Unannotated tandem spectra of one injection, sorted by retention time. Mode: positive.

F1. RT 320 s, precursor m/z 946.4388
mz,intensity
649.305,8
435.174,6
433.206,20
389.180,6
325.139,6
281.113,9
261.133,10
219.076,47
217.107,39
173.081,29
156.073,9
155.070,100
111.044,18
83.050,6

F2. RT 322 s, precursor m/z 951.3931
mz,intensity
951.393,100
908.397,1
907.402,2
777.367,1
219.080,1
155.070,1

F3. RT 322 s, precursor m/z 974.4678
mz,intensity
929.412,6
649.306,11
435.174,6
433.206,25
389.180,7
325.139,6
281.113,9
261.133,10
219.076,49
217.107,42
173.081,32
156.074,8
155.070,100
111.044,17

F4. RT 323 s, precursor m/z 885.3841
mz,intensity
435.174,6
433.206,11
389.180,11
325.139,8
281.113,6
261.133,9
219.076,47
217.107,34
173.081,34
156.074,9
155.070,100
129.055,6
111.044,17
83.050,7

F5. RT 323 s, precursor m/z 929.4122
mz,intensity
649.305,7
435.175,6
433.206,18
389.179,6
325.139,7
281.113,7
261.133,8
219.076,47
217.107,40
173.081,28
156.073,8
155.070,100
111.044,19
83.050,6

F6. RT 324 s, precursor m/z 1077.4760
mz,intensity
433.206,11
365.170,18
259.107,32
219.076,34
217.107,32
213.102,10
193.097,25
175.087,8
175.050,7
173.081,27
156.073,8
155.070,100
149.071,31
111.044,21

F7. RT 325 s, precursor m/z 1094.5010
mz,intensity
1077.475,9
433.206,12
365.170,22
303.133,9
259.107,35
219.076,34
217.107,36
213.102,9
193.097,27
173.081,28
156.073,8
155.070,100
149.071,30
111.044,20

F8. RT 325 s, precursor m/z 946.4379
mz,intensity
649.305,9
435.174,6
433.206,20
389.180,6
325.139,7
281.113,9
261.133,9
219.076,46
217.107,40
173.081,30
156.073,8
155.070,100
111.044,18
83.050,5

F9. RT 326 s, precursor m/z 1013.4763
mz,intensity
361.116,16
303.133,15
259.107,45
251.080,12
241.097,8
231.112,14
217.107,19
213.102,8
193.097,14
173.081,24
156.073,8
155.070,100
149.071,9
111.044,20

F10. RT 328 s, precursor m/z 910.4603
mz,intensity
910.457,5
866.409,6
865.405,22
433.206,8
389.180,6
261.133,4
217.107,26
173.081,25
156.073,8
155.070,100
129.055,3
127.075,5
111.044,16
83.050,7

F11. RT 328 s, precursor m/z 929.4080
mz,intensity
649.306,7
433.206,17
389.180,6
325.139,5
281.113,6
261.133,7
219.076,40
217.107,37
173.081,28
156.073,10
155.070,100
129.055,6
111.044,17
83.050,6

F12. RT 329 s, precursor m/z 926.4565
mz,intensity
910.434,4
909.431,7
866.408,5
865.405,9
433.206,7
389.180,6
261.133,5
217.107,26
173.081,26
156.073,9
155.070,100
129.055,5
111.044,14
83.050,6

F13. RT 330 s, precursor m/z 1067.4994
mz,intensity
433.206,12
401.180,21
389.180,7
229.107,8
217.107,32
201.240,8
200.237,15
185.081,9
173.081,45
156.073,8
155.070,100
129.055,14
111.044,32
83.050,10

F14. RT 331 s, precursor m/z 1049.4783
mz,intensity
1049.480,7
433.206,9
389.180,7
229.107,12
217.107,31
175.075,4
173.081,34
156.073,9
155.070,100
129.055,14
127.075,5
111.044,38
101.060,5
83.050,10

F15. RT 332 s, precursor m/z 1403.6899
mz,intensity
865.403,3
649.306,7
477.232,4
433.206,13
389.180,6
261.133,9
217.107,29
173.081,24
156.073,7
155.070,100
129.055,5
127.075,4
111.044,15
83.050,7

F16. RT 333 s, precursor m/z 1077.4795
mz,intensity
433.206,8
365.170,19
303.133,9
259.107,28
241.097,8
219.076,34
217.107,26
193.097,24
175.087,7
173.081,25
156.073,8
155.070,100
149.071,29
111.044,22

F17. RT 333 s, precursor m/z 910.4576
mz,intensity
910.451,4
866.409,5
865.404,16
433.206,8
389.180,6
261.133,5
217.107,27
173.081,25
156.073,10
155.070,100
129.055,5
127.075,4
111.044,15
83.050,7

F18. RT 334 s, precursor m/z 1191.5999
mz,intensity
866.410,11
865.404,21
433.206,9
389.180,7
327.206,6
271.143,13
217.107,28
173.081,25
156.073,7
155.070,100
149.071,13
123.081,23
111.044,14
83.050,6

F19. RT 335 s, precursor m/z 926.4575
mz,intensity
910.433,3
909.431,6
865.406,3
433.206,11
389.180,8
261.133,7
217.107,31
173.081,30
156.073,7
155.070,100
129.055,6
127.075,4
111.044,17
83.050,6

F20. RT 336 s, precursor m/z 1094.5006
mz,intensity
433.206,10
365.170,19
303.133,8
259.107,33
241.097,7
231.112,8
219.076,34
217.107,29
193.097,25
175.087,8
173.081,27
155.070,100
149.071,30
111.044,22

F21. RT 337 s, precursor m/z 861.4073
mz,intensity
861.407,100
365.171,2
271.318,9
270.315,51
259.107,3
219.076,3
217.107,6
193.097,2
173.081,5
158.117,2
155.070,17
149.071,4
123.092,3
111.045,4

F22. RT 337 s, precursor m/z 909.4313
mz,intensity
865.408,3
433.206,7
389.180,6
261.133,7
217.107,23
173.081,25
158.117,4
156.073,8
155.070,100
129.055,6
127.075,4
111.044,16
101.060,3
83.050,7

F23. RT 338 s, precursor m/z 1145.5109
mz,intensity
649.306,5
433.206,12
389.180,6
281.112,4
261.133,6
219.076,35
217.107,31
173.081,27
156.073,7
155.070,100
129.055,5
127.075,4
111.044,18
83.050,7

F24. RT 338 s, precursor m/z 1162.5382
mz,intensity
649.306,6
433.206,12
389.180,5
261.133,6
220.079,4
219.076,36
217.107,31
173.081,27
156.073,8
155.070,100
129.055,5
127.075,4
111.044,17
83.050,7

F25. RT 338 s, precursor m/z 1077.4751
mz,intensity
433.206,12
365.170,21
259.107,33
231.112,8
219.076,36
217.107,33
213.102,8
193.097,26
175.087,8
173.081,28
156.073,8
155.070,100
149.071,32
111.044,23

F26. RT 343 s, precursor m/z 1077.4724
mz,intensity
433.206,15
365.170,21
323.114,11
259.107,35
219.076,33
217.107,36
213.102,8
193.097,23
175.087,8
173.081,28
155.070,100
149.071,31
111.044,19
103.076,20

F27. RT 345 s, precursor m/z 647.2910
mz,intensity
605.280,4
389.180,4
218.110,4
217.107,30
174.084,3
173.081,26
156.073,11
155.070,100
149.071,4
129.055,6
127.075,5
111.044,18
103.076,4
83.050,7

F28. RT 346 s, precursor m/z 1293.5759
mz,intensity
433.206,10
365.170,15
259.107,28
219.076,28
217.107,29
213.102,8
193.097,22
175.087,7
175.050,7
173.081,25
155.070,100
149.071,25
111.044,19
83.050,7

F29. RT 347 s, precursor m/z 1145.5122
mz,intensity
649.306,5
433.206,11
389.180,5
325.139,6
281.113,4
261.133,6
219.076,36
217.107,30
173.081,27
156.073,8
155.070,100
127.075,4
111.044,19
83.050,7

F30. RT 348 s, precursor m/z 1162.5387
mz,intensity
649.306,7
435.174,5
433.206,15
389.180,6
325.139,6
281.113,6
261.133,8
219.076,39
217.107,34
173.081,28
156.073,8
155.070,100
111.044,18
83.050,6

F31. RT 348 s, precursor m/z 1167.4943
mz,intensity
1167.493,100
1124.528,1
1123.526,2
219.079,2
217.110,1
173.083,1
156.075,1
155.070,5
111.046,1

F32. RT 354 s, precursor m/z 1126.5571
mz,intensity
1081.504,5
433.206,6
389.180,5
261.133,4
218.110,2
217.107,22
199.096,3
173.081,24
156.073,9
155.070,100
129.055,5
127.075,4
111.044,14
83.050,7

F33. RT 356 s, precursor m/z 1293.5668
mz,intensity
433.206,8
365.170,18
303.133,9
259.107,29
241.097,8
231.112,7
219.076,30
217.107,28
193.097,22
173.081,24
156.073,7
155.070,100
149.071,24
111.044,20

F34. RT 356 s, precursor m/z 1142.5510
mz,intensity
649.305,3
433.206,8
389.180,6
261.133,5
218.110,2
217.107,25
199.096,3
173.081,25
156.073,7
155.070,100
129.055,5
127.075,4
111.044,15
83.050,6

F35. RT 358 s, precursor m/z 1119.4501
mz,intensity
1119.459,88
433.214,14
261.136,5
259.112,11
251.083,5
219.079,5
217.107,34
193.100,13
173.083,24
155.070,100
149.072,10
111.044,24
103.077,11
83.050,6

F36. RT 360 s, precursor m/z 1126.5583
mz,intensity
1082.504,3
1081.505,7
649.307,3
433.206,7
389.180,6
261.132,4
217.107,23
173.081,26
156.076,9
155.070,100
129.055,5
127.075,5
111.044,16
83.050,6

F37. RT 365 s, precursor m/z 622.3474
mz,intensity
285.009,6
255.090,6
237.079,14
225.043,5
217.107,15
195.050,7
173.081,13
155.070,35
147.102,27
147.047,11
111.044,10
103.076,100
95.016,6
89.060,7

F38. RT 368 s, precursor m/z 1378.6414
mz,intensity
649.306,5
433.206,10
389.180,6
325.139,5
261.133,6
219.076,34
217.107,30
173.081,25
156.073,7
155.070,100
129.055,6
127.075,5
111.044,17
83.050,6

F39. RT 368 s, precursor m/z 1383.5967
mz,intensity
1383.594,100
541.212,1
473.203,2
220.082,4
219.078,6
218.112,2
217.108,7
173.081,7
157.076,2
156.073,8
155.070,25
129.055,2
111.045,5
83.050,2

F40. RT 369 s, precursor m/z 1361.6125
mz,intensity
649.306,5
433.206,11
389.180,6
325.139,5
261.133,6
219.076,32
217.107,28
173.081,24
156.073,7
155.070,100
129.055,5
127.075,5
111.044,17
83.050,7

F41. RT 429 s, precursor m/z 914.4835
mz,intensity
433.207,8
299.043,8
298.046,29
297.046,99
285.009,23
283.030,20
217.107,19
173.081,21
155.070,76
147.101,21
111.044,21
103.076,100
89.060,10
83.050,8

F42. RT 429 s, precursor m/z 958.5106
mz,intensity
433.207,7
298.046,28
297.046,100
286.010,7
285.009,28
283.030,27
217.107,20
173.081,21
155.070,78
147.101,20
111.044,19
103.076,94
89.060,11
83.050,7

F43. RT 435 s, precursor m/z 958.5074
mz,intensity
301.041,7
298.046,27
297.046,100
286.009,7
285.009,22
283.030,25
217.107,17
173.081,15
155.070,60
147.101,21
147.047,7
111.044,14
103.076,96
89.060,11

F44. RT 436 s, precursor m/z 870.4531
mz,intensity
299.043,8
298.046,28
297.046,100
285.009,21
283.030,21
268.977,6
217.107,13
173.081,15
155.070,50
147.101,16
133.086,5
111.044,12
103.076,82
89.060,11

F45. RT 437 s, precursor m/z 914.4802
mz,intensity
301.040,6
299.043,6
298.046,27
297.046,100
285.009,20
283.030,21
268.978,6
217.107,10
173.081,12
155.070,45
147.101,17
111.044,10
103.076,98
89.060,12

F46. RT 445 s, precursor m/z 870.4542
mz,intensity
433.207,8
298.046,17
297.046,65
285.009,11
283.030,12
217.107,25
208.102,9
173.081,26
155.070,100
147.101,15
111.044,24
103.076,74
89.060,9
83.050,8

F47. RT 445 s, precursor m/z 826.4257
mz,intensity
299.042,7
298.046,24
297.046,90
285.009,14
283.030,18
217.107,15
173.081,15
155.070,52
147.101,20
133.086,6
111.044,14
103.076,100
89.060,12
83.050,5

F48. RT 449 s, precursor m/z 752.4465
mz,intensity
752.445,6
240.095,7
239.095,30
221.084,6
191.073,4
147.101,25
147.047,10
133.086,7
115.075,5
104.079,5
103.076,100
91.058,5
89.060,14
87.044,5

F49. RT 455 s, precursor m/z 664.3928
mz,intensity
664.396,6
251.112,4
240.095,5
239.095,24
221.084,5
207.087,6
155.070,7
147.101,23
147.047,12
133.086,5
104.079,6
103.076,100
91.058,5
89.060,10

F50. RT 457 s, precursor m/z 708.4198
mz,intensity
708.420,8
251.112,6
240.095,6
239.095,25
221.084,5
207.086,5
191.073,5
147.101,28
147.047,11
133.086,6
115.075,4
104.079,5
103.076,100
89.060,10

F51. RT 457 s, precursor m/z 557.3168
mz,intensity
207.086,5
191.073,4
181.071,6
167.055,4
165.058,4
147.101,13
147.047,15
133.086,4
115.076,4
104.079,5
103.076,100
95.016,10
89.060,9
87.044,4

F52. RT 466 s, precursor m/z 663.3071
mz,intensity
301.059,10
300.062,29
299.061,100
283.029,7
281.050,6
239.095,25
221.084,4
147.101,16
147.047,6
133.086,8
103.076,68
95.016,4
91.058,4
89.060,15

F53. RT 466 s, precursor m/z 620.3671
mz,intensity
620.367,7
301.059,6
300.062,9
299.061,10
251.113,9
240.095,5
239.095,23
207.086,9
147.101,29
147.047,10
133.086,6
104.079,6
103.076,100
89.060,10

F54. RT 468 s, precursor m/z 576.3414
mz,intensity
576.341,4
263.112,3
251.113,9
240.095,4
239.095,18
221.084,4
207.087,14
181.071,8
147.101,24
147.047,4
115.076,3
104.079,5
103.076,100
89.060,5

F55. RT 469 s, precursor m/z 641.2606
mz,intensity
641.262,100
309.278,2
303.056,3
302.059,2
155.070,1
149.071,2
147.102,4
147.047,2
133.086,2
123.092,2
103.076,17
95.016,2
91.058,2
89.060,5

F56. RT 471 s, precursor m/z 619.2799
mz,intensity
309.278,5
301.059,12
300.062,29
299.061,100
283.029,7
281.050,7
239.095,22
147.101,15
147.047,7
133.086,8
103.076,65
95.016,6
91.058,7
89.060,16

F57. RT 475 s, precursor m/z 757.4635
mz,intensity
757.460,100
345.151,4
344.976,2
225.043,2
217.107,2
173.081,2
155.070,6
147.101,7
147.047,2
133.086,2
103.076,29
95.016,2
91.058,2
89.060,4

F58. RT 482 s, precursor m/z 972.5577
mz,intensity
972.548,5
311.097,5
225.042,9
217.107,4
207.087,5
181.071,4
173.081,5
155.070,17
147.101,23
147.047,5
104.079,5
103.076,100
95.016,4
89.060,7

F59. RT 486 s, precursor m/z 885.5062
mz,intensity
885.507,22
307.263,3
251.112,4
225.042,5
207.087,6
181.071,4
155.070,10
147.101,26
147.047,4
111.044,4
104.079,6
103.076,100
95.016,3
89.060,6

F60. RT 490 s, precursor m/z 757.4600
mz,intensity
757.460,100
669.407,1
523.350,1
453.307,1
345.152,5
155.070,2
147.101,3
147.047,2
133.086,1
104.079,1
103.076,15
95.016,2
91.058,1
89.060,2

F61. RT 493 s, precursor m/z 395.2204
mz,intensity
367.198,29
349.188,84
333.173,34
332.180,26
331.177,100
203.021,32
191.004,26
189.006,94
177.008,53
174.992,88
173.011,59
158.995,33
116.986,27
116.973,40

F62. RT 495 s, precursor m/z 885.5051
mz,intensity
885.508,100
474.202,2
473.199,8
455.188,1
453.308,1
309.279,1
173.081,1
155.070,4
147.101,6
147.047,2
133.086,2
103.076,26
95.016,2
89.060,4

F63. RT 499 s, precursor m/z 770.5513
mz,intensity
458.345,14
457.342,41
413.314,7
342.220,6
341.216,34
309.278,7
193.097,6
177.112,10
155.070,5
149.071,6
147.101,37
133.086,32
103.076,100
89.060,37

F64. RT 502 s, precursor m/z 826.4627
mz,intensity
826.463,4
309.278,6
227.022,5
226.043,5
225.043,29
147.101,24
147.047,9
133.086,7
104.079,5
103.076,100
95.016,4
91.058,6
89.060,12
87.044,4

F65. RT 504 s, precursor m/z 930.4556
mz,intensity
373.080,16
357.068,10
356.070,35
355.069,100
303.020,9
286.010,11
285.009,54
268.978,9
155.070,9
147.101,24
133.086,11
103.076,88
91.058,47
89.060,20

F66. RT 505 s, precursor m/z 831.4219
mz,intensity
831.419,100
299.062,4
225.043,3
217.107,3
173.081,3
155.070,9
147.101,19
147.047,6
133.086,5
104.079,6
103.076,87
95.016,6
89.060,9
87.044,3

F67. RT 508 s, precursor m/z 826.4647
mz,intensity
309.278,16
237.079,5
227.021,5
226.043,6
225.043,31
193.097,5
147.101,24
147.047,10
133.086,8
104.079,5
103.076,100
91.058,9
89.060,13
87.044,5

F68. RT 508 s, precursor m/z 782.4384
mz,intensity
782.437,5
309.278,6
237.079,7
227.022,5
226.043,6
225.043,29
191.073,5
147.101,26
147.047,10
133.086,5
104.079,5
103.076,100
91.058,5
89.060,9

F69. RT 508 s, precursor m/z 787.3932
mz,intensity
787.393,100
309.278,3
225.042,2
184.073,6
173.081,2
155.070,6
147.101,8
147.047,3
133.086,3
104.079,2
103.076,40
95.016,3
91.058,2
89.060,6

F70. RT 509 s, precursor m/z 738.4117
mz,intensity
738.412,6
255.089,4
237.079,8
227.022,4
226.043,5
225.043,25
191.073,5
147.101,25
147.047,11
133.086,4
104.079,5
103.076,100
91.058,5
89.060,7

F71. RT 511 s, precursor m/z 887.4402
mz,intensity
373.081,7
357.067,18
356.070,26
355.069,45
310.281,22
309.278,65
286.009,9
285.009,28
155.070,12
147.101,28
133.086,13
103.076,100
91.058,31
89.060,18

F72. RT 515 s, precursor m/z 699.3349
mz,intensity
699.340,100
557.385,1
309.278,4
225.042,1
155.070,1
147.101,8
147.047,2
133.086,3
104.079,2
103.076,30
95.016,2
91.058,2
89.060,5
87.044,1

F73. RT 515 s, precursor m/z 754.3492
mz,intensity
373.080,16
357.067,12
356.070,38
355.069,100
309.278,11
303.019,10
286.009,15
285.009,56
268.978,11
147.101,14
133.086,6
103.076,51
91.058,55
89.060,11

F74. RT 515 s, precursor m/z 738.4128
mz,intensity
738.411,6
309.278,5
237.079,7
226.043,4
225.043,24
191.073,5
147.101,26
147.047,11
133.086,5
115.075,4
104.079,5
103.076,100
91.058,7
89.060,8

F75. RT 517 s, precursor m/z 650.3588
mz,intensity
281.105,5
255.089,5
251.112,4
237.079,13
226.043,4
225.043,20
207.086,7
181.071,4
147.101,26
147.047,4
104.079,5
103.076,100
91.058,4
89.060,4

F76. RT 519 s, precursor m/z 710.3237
mz,intensity
373.080,10
357.067,9
356.070,24
355.069,65
310.281,22
309.278,100
303.020,5
286.009,8
285.009,33
268.978,6
147.101,14
103.076,52
91.058,33
89.060,8

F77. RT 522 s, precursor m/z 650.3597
mz,intensity
310.281,4
309.278,12
281.105,4
255.089,4
237.079,12
225.042,19
207.086,6
181.071,4
147.101,25
147.047,4
104.079,5
103.076,100
91.058,8
89.060,7

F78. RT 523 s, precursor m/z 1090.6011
mz,intensity
299.061,11
237.079,5
225.042,4
207.087,4
181.071,4
167.055,3
155.070,4
147.101,25
147.047,6
104.079,5
103.076,100
95.016,3
89.060,5
87.045,3

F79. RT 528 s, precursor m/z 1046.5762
mz,intensity
300.062,3
299.061,11
237.083,4
225.043,4
181.071,4
167.058,4
155.070,6
147.101,23
147.047,6
133.086,3
104.080,5
103.076,100
95.017,4
89.060,6

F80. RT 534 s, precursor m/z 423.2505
mz,intensity
377.219,60
361.204,29
360.211,27
359.209,100
341.199,29
203.021,32
191.004,26
189.005,95
187.029,27
177.008,49
174.990,82
173.011,53
158.995,30
116.972,32

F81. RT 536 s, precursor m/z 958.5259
mz,intensity
299.062,10
270.315,7
237.080,4
225.043,4
181.071,4
167.055,4
155.072,4
147.101,22
147.047,6
104.079,5
103.076,100
95.016,4
91.058,4
89.060,8

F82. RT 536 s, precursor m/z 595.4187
mz,intensity
595.418,16
317.183,2
316.181,18
315.177,100
311.293,1
309.277,3
213.148,1
147.101,3
147.047,2
133.086,2
103.076,15
95.016,1
91.058,2
89.060,4

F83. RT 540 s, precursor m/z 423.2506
mz,intensity
377.220,59
361.204,30
360.212,25
359.209,100
341.199,29
203.021,32
189.006,88
187.029,28
177.008,50
174.992,70
173.011,53
158.995,25
116.985,22
116.972,28

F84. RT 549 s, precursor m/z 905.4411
mz,intensity
905.441,100
299.062,3
270.315,12
225.043,4
147.101,16
147.047,7
133.086,7
117.091,4
104.079,5
103.076,93
95.016,6
91.058,4
89.060,12
87.045,4

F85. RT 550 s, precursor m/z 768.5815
mz,intensity
447.346,2
177.112,2
171.138,2
148.105,2
147.101,31
147.047,2
133.086,6
117.091,5
104.079,5
103.076,100
95.016,3
91.058,2
89.060,11
87.045,4

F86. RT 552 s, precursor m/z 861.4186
mz,intensity
861.414,100
579.331,3
225.043,3
200.237,3
167.055,3
147.101,14
147.047,5
133.086,5
104.079,4
103.076,69
95.016,6
91.058,3
89.060,9
87.044,3

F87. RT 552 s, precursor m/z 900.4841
mz,intensity
300.061,5
299.061,19
255.231,5
225.043,6
171.138,5
167.055,17
147.101,25
147.047,9
133.086,7
104.079,5
103.076,100
95.016,5
89.060,11
87.044,4

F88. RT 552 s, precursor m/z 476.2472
mz,intensity
434.210,23
433.206,91
433.153,5
389.187,11
347.179,9
227.204,4
217.111,14
201.244,13
200.237,53
173.083,26
155.070,100
111.045,13
95.087,4
90.978,6

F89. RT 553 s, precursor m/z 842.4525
mz,intensity
447.344,3
359.029,3
299.062,3
225.042,4
147.101,19
147.047,8
133.086,6
117.091,3
104.079,6
103.076,100
95.016,6
91.058,7
89.060,13
87.045,4

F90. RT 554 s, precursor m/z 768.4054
mz,intensity
311.097,5
300.062,4
299.061,14
237.079,7
225.043,5
207.087,3
191.073,3
167.055,12
149.045,4
147.101,25
147.047,8
104.079,5
103.076,100
89.060,5

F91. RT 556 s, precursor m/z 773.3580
mz,intensity
773.360,100
491.283,3
299.062,3
225.043,2
167.055,2
147.101,11
147.047,5
133.086,3
104.079,4
103.076,54
95.016,5
91.058,3
89.060,7
87.045,2

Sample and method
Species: Homo sapiens
Instrument: Q Exactive
Study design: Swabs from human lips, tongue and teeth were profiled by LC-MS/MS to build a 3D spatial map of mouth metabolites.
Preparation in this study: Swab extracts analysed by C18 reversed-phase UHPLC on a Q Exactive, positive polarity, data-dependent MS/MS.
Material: mouth swab
Method: C18 RP-UHPLC, Q Exactive, positive mode
Data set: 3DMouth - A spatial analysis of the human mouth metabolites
